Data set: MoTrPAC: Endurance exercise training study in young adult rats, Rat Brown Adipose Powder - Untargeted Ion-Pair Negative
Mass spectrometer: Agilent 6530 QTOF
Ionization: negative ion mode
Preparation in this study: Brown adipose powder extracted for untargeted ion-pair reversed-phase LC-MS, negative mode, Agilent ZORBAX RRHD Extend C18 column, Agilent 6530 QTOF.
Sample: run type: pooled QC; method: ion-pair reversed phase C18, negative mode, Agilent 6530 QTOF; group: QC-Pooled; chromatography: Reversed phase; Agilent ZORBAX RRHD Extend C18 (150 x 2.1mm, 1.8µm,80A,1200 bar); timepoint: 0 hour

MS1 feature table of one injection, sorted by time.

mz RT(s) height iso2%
297.084 396 3.1e3 -
196.028 396 3.0e3 -
469.007 396 2.8e3 -
577.061 396 2.7e3 -
393.014 396 2.6e3 -
299.006 397 1.1e4 -
525.073 397 8.3e3 -
358.947 397 7.9e3 -
307.070 397 6.3e3 -
388.957 397 5.8e3 -
378.981 397 5.5e3 -
236.971 397 5.4e3 -
385.001 397 4.9e3 -
363.014 397 3.9e3 -
531.091 397 3.8e3 -
400.973 397 3.7e3 -
200.955 397 3.7e3 -
445.010 397 3.6e3 -
346.056 397 3.6e3 -
392.965 397 3.4e3 -
498.983 397 3.1e3 -
480.984 397 3.0e3 -
347.047 397 2.9e3 -
282.958 397 2.8e3 -
287.023 397 2.6e3 -
482.977 397 2.3e3 -
418.974 397 2.2e3 -
214.083 398 7.0e3 -
283.067 398 6.3e3 -
132.924 398 5.6e3 -
364.968 398 5.3e3 -
314.008 398 5.0e3 -
663.084 398 4.9e3 -
620.162 398 4.4e3 -
377.056 398 3.7e3 -
100.934 398 2.8e3 -
393.089 399 1.0e4 -
423.001 399 6.2e3 -
334.017 399 5.5e3 -
346.296 399 5.0e3 -
92.928 399 4.5e3 -
491.110 399 4.3e3 -
369.084 399 3.7e3 -
146.983 399 3.6e3 -
505.006 399 3.4e3 -
421.009 399 3.0e3 -
587.133 399 2.8e3 -
1051.947 399 2.8e3 -
391.077 399 2.7e3 -
300.039 399 2.6e3 -
347.011 399 2.6e3 -
382.009 399 2.2e3 -
141.017 400 9.8e3 -
445.067 400 9.7e3 -
443.074 400 8.1e3 -
409.166 400 7.6e3 -
487.090 400 7.2e3 -
381.035 400 6.8e3 -
429.153 400 6.3e3 -
485.091 400 5.5e3 -
507.134 400 5.4e3 -
323.041 400 5.0e3 -
325.035 400 4.3e3 -
411.162 400 4.2e3 -
317.089 400 3.8e3 -
367.088 400 3.7e3 -
318.977 400 3.6e3 -
513.150 400 3.5e3 -
509.129 400 3.5e3 -
382.990 400 3.5e3 -
315.096 400 3.4e3 -
227.058 400 3.2e3 -
301.054 400 3.1e3 -
303.049 400 3.0e3 -
399.026 400 3.0e3 -
383.042 400 2.9e3 -
361.977 400 2.9e3 -
451.084 400 2.9e3 -
505.141 400 2.8e3 -
357.096 400 2.7e3 -
114.934 400 2.5e3 -
368.153 400 2.4e3 -
225.064 400 2.2e3 -
589.136 401 4.4e3 -
99.926 401 3.8e3 -
305.023 401 3.6e3 -
483.024 401 3.2e3 -
115.921 401 3.0e3 -
94.925 401 2.7e3 -
309.061 401 2.7e3 -
131.945 401 2.6e3 -
116.050 401 2.2e3 -
503.056 401 2.2e3 -
490.112 401 2.2e3 -
103.040 402 1.0e4 -
185.043 402 5.6e3 -
329.111 402 5.0e3 -
385.047 402 4.9e3 -
438.997 402 4.5e3 -
124.008 402 3.7e3 -
419.049 402 3.2e3 -
458.055 402 3.0e3 -
1037.933 402 2.9e3 -
349.051 402 2.6e3 -
341.024 403 8.8e3 -
399.073 403 7.2e3 -
397.079 403 5.6e3 -
475.000 403 3.7e3 -
550.994 403 3.6e3 -
461.048 403 3.4e3 -
389.004 403 3.4e3 -
455.027 403 3.2e3 -
248.035 403 2.8e3 -
310.925 403 2.5e3 -
274.992 404 7.4e3 -
484.960 404 6.8e3 -
290.965 404 5.5e3 -
335.013 404 5.0e3 -
283.021 404 4.8e3 -
432.982 404 4.7e3 -
647.013 404 4.7e3 -
477.017 404 3.2e3 -
294.936 404 3.1e3 -
641.003 404 2.8e3 -
866.937 404 2.7e3 -
529.003 404 2.6e3 -
390.933 404 2.4e3 -
678.956 404 2.4e3 -
841.010 404 2.4e3 -
514.982 404 2.3e3 -
713.050 404 2.3e3 -
834.994 404 2.2e3 -
962.955 404 2.2e3 -
328.996 405 9.5e3 -
991.040 405 6.0e3 -
819.027 405 5.6e3 -
656.974 405 5.4e3 -
288.943 405 5.0e3 -
420.923 405 5.0e3 -
940.975 405 4.9e3 -
1022.984 405 4.3e3 -
437.056 405 4.0e3 -
380.979 405 3.8e3 -
1038.949 405 3.7e3 -
478.945 405 3.7e3 -
178.884 405 3.6e3 -
844.954 405 3.5e3 -
1013.020 405 3.4e3 -
850.970 405 3.1e3 -
580.981 405 3.0e3 -
1134.967 405 3.0e3 -
470.998 405 2.7e3 -
946.989 405 2.7e3 -
813.014 405 2.3e3 -
426.966 405 2.2e3 -
496.917 405 2.2e3 -
897.008 406 1.1e4 -
724.994 406 9.9e3 -
1091.004 406 9.2e3 26
1097.020 406 8.9e3 19
918.990 406 8.8e3 16
746.977 406 8.7e3 -
570.954 406 7.9e3 -
634.992 406 7.7e3 -
925.007 406 7.6e3 -
797.045 406 6.8e3 -
574.964 406 6.3e3 -
1112.987 406 5.9e3 -
464.926 406 5.4e3 -
828.988 406 5.4e3 -
752.993 406 5.4e3 -
592.937 406 5.2e3 -
400.937 406 4.8e3 -
742.968 406 4.4e3 -
470.900 406 4.3e3 -
1075.036 406 4.2e3 -
572.952 406 4.2e3 -
1185.035 406 4.0e3 -
732.027 406 3.9e3 -
764.950 406 3.8e3 -
1016.968 406 3.7e3 -
250.972 406 3.6e3 -
1108.977 406 3.4e3 -
1069.019 406 3.4e3 -
494.044 406 3.4e3 -
1130.959 406 3.4e3 -
1119.000 406 3.1e3 -
1179.017 406 3.0e3 -
666.059 406 3.0e3 -
468.901 406 2.8e3 -
936.963 406 2.8e3 -
672.942 406 2.7e3 -
308.929 406 2.7e3 -
768.960 406 2.6e3 -
458.961 406 2.5e3 -
985.017 406 2.4e3 -
560.077 406 2.3e3 -
1001.003 406 2.3e3 -
570.282 406 2.3e3 -
524.973 407 3.5e3 -
137.986 407 3.2e3 -
504.984 407 3.0e3 -
396.037 407 2.5e3 -
502.988 408 7.7e3 -
506.997 408 4.7e3 -
524.968 408 3.3e3 -
787.149 408 2.4e3 -
373.023 409 1.1e4 -
435.021 409 9.9e3 -
437.018 409 4.5e3 -
313.004 409 4.5e3 -
679.012 409 2.8e3 -
439.030 410 7.5e3 -
611.042 410 4.8e3 -
1024.044 410 3.7e3 -
319.017 410 3.4e3 -
543.077 411 1.1e4 -
265.003 411 7.6e3 -
457.003 411 6.6e3 -
495.079 411 5.5e3 -
561.048 411 5.0e3 -
391.032 411 4.8e3 -
499.052 411 4.4e3 -
434.348 411 4.0e3 -
323.028 411 3.5e3 -
393.075 411 3.2e3 -
174.992 411 2.7e3 -
633.024 411 2.5e3 -
389.036 412 1.1e4 -
387.059 412 1.0e4 -
379.039 412 7.4e3 -
445.047 412 7.4e3 -
311.072 412 6.5e3 -
565.058 412 6.0e3 -
426.077 412 5.6e3 -
345.011 412 5.5e3 -
557.112 412 5.4e3 -
513.087 412 5.0e3 -
583.031 412 4.5e3 35
449.057 412 4.4e3 -
619.112 412 4.3e3 -
481.128 412 4.3e3 -
437.100 412 4.0e3 -
352.956 412 3.8e3 -
515.065 412 3.7e3 -
458.998 412 3.2e3 -
521.032 412 3.1e3 -
549.093 412 3.1e3 -
477.008 412 2.9e3 -
471.037 412 2.8e3 -
347.008 412 2.7e3 -
267.045 412 2.5e3 -
185.043 413 1.0e4 -
218.981 413 7.9e3 -
395.004 413 5.7e3 -
300.985 413 5.1e3 -
425.033 413 5.0e3 -
220.977 413 3.2e3 -
743.121 413 3.0e3 -
188.017 413 2.6e3 -
427.014 413 2.6e3 -
132.923 414 9.5e3 -
346.057 414 6.1e3 -
189.040 414 5.6e3 -
486.042 414 3.3e3 -
467.025 414 2.7e3 -
141.914 414 2.3e3 -
450.036 415 5.2e3 -
374.049 415 4.2e3 -
324.087 415 2.9e3 -
532.034 415 2.8e3 -
456.052 415 2.4e3 -
338.032 416 1.0e4 -
467.073 416 9.5e3 -
79.958 416 9.4e3 -
324.007 416 7.3e3 -
263.988 416 6.3e3 -
489.055 416 6.0e3 -
1087.020 416 5.8e3 -
437.029 416 5.7e3 -
321.088 416 4.8e3 -
382.052 416 4.7e3 -
544.031 416 4.0e3 -
549.021 416 4.0e3 -
106.981 416 3.4e3 -
426.043 416 3.0e3 -
335.010 416 2.7e3 -
584.267 416 2.5e3 -
481.051 416 2.4e3 -
442.015 416 2.2e3 -
406.010 417 9.6e3 -
250.995 417 9.3e3 -
281.959 417 7.4e3 -
330.024 417 5.8e3 -
412.027 417 5.0e3 -
283.955 417 4.4e3 -
423.984 417 4.1e3 -
488.013 417 3.4e3 -
489.000 417 3.2e3 -
363.962 417 2.8e3 -
560.304 417 2.7e3 -
571.000 417 2.6e3 -
457.986 417 2.5e3 -
436.004 417 2.4e3 -
530.001 417 2.4e3 -
555.033 418 7.3e3 -
533.051 418 6.9e3 -
285.977 418 3.3e3 -
577.016 418 3.0e3 -
755.042 419 9.0e3 17
372.046 419 8.2e3 -
299.995 419 6.1e3 -
403.976 419 5.0e3 -
777.024 419 4.0e3 -
689.063 419 3.6e3 -
460.133 419 3.6e3 -
667.082 419 3.5e3 -
477.127 419 3.4e3 -
560.021 419 3.4e3 -
463.995 419 3.3e3 -
386.089 419 2.7e3 -
468.086 419 2.7e3 -
739.080 419 2.4e3 -
761.061 419 2.4e3 -
479.969 419 2.3e3 -
310.102 420 8.2e3 -
394.029 420 3.4e3 -
485.979 420 3.4e3 -
124.008 420 3.1e3 -
160.061 420 3.0e3 -
771.008 420 2.5e3 -
491.998 420 2.5e3 -
399.978 420 2.4e3 -
422.094 420 2.4e3 -
290.959 421 7.7e3 -
110.986 421 6.8e3 -
372.961 421 6.6e3 -
780.175 421 5.2e3 -
701.112 421 4.0e3 -
409.992 421 3.8e3 -
304.982 421 3.8e3 -
521.984 421 3.7e3 -
378.974 421 3.4e3 -
356.086 421 3.2e3 -
507.972 421 2.8e3 -
192.988 421 2.6e3 -
434.022 421 2.5e3 -
421.947 421 2.4e3 -
373.082 421 2.4e3 -
140.083 422 9.8e3 -
318.049 422 5.1e3 -
296.974 422 4.9e3 -
226.926 422 2.3e3 -
283.998 423 1.1e4 -
288.059 423 5.0e3 -
454.963 423 4.7e3 -
269.051 423 4.4e3 -
364.044 423 3.9e3 -
282.042 423 3.1e3 -
318.975 423 2.7e3 -
402.964 423 2.5e3 -
446.048 423 2.5e3 -
369.155 423 2.2e3 -
291.077 424 8.5e3 -
266.076 424 7.0e3 -
501.961 424 2.6e3 -
370.061 424 2.4e3 -
536.963 424 2.3e3 -
313.060 424 2.2e3 -
100.934 425 4.6e3 -
390.932 425 3.3e3 -
438.987 425 3.1e3 -
472.936 425 2.8e3 -
308.929 425 2.4e3 -
480.986 426 6.9e3 -
474.970 426 4.7e3 -
440.966 426 4.5e3 -
432.980 426 4.4e3 -
282.959 426 4.3e3 -
715.129 426 3.7e3 -
556.969 426 3.2e3 -
356.993 426 3.0e3 -
514.981 426 2.8e3 -
426.021 426 2.4e3 -
305.024 427 8.6e3 -
387.026 427 8.0e3 -
374.992 427 7.1e3 -
276.942 427 5.8e3 -
143.992 427 5.6e3 -
392.965 427 5.0e3 -
99.926 427 4.7e3 -
400.980 427 4.6e3 -
587.005 427 4.3e3 -
219.979 427 3.8e3 -
456.995 427 3.8e3 -
580.987 427 3.8e3 -
482.983 427 3.8e3 -
360.071 427 3.5e3 -
469.031 427 3.0e3 -
394.958 427 2.7e3 -
